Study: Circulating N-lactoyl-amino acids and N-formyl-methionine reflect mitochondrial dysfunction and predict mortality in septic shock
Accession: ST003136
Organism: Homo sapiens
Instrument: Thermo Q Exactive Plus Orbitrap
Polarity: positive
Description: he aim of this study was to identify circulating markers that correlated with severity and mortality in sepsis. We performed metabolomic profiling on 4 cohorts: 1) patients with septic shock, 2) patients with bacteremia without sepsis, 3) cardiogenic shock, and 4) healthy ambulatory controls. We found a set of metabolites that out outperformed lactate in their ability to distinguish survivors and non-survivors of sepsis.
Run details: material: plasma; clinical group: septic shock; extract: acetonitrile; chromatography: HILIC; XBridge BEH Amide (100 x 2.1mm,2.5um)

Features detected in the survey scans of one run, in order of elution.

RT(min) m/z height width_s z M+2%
4.24 245.092 1.6e5 6 - -
4.24 136.062 7.9e4 49 - -
4.26 257.074 1.3e6 6 - -
4.26 363.162 9.6e5 6 1 -
4.26 86.099 4.5e5 6 - -
4.26 341.180 4.3e5 7 - -
4.26 86.099 3.6e5 7 - -
4.26 188.092 2.2e5 6 - -
4.26 86.100 1.8e5 6 - -
4.26 379.136 1.7e5 5 - -
4.26 354.154 1.5e5 7 - -
4.26 577.225 1.3e5 5 - -
4.26 86.123 1.1e5 5 - -
4.28 574.136 9.9e5 9 1 12
4.28 701.259 6.8e5 7 1 8
4.28 366.187 4.8e5 5 - -
4.28 402.285 3.5e5 6 1 -
4.28 184.064 2.6e5 6 - -
4.28 173.129 2.6e5 7 - -
4.28 158.092 2.6e5 10 - -
4.28 740.270 2.5e5 5 1 -
4.28 744.265 2.5e5 6 1 -
4.28 137.071 2.3e5 6 - -
4.28 335.110 2.3e5 5 - -
4.28 103.050 2.3e5 6 - -
4.28 74.140 2.0e5 5 - -
4.28 146.118 1.9e5 7 - -
4.28 190.107 1.7e5 8 - -
4.28 235.092 1.6e5 6 - -
4.28 426.212 1.5e5 5 - -
4.28 836.740 1.4e5 7 2 -
4.28 759.573 1.3e5 34 - -
4.28 312.144 1.3e5 6 - -
4.28 572.270 1.1e5 6 - -
4.28 655.296 8.8e4 13 - -
4.30 267.059 9.1e5 14 1 -
4.30 160.042 4.1e5 15 - -
4.30 514.173 3.3e5 11 - -
4.30 492.191 3.3e5 8 1 -
4.30 431.080 2.9e5 5 - -
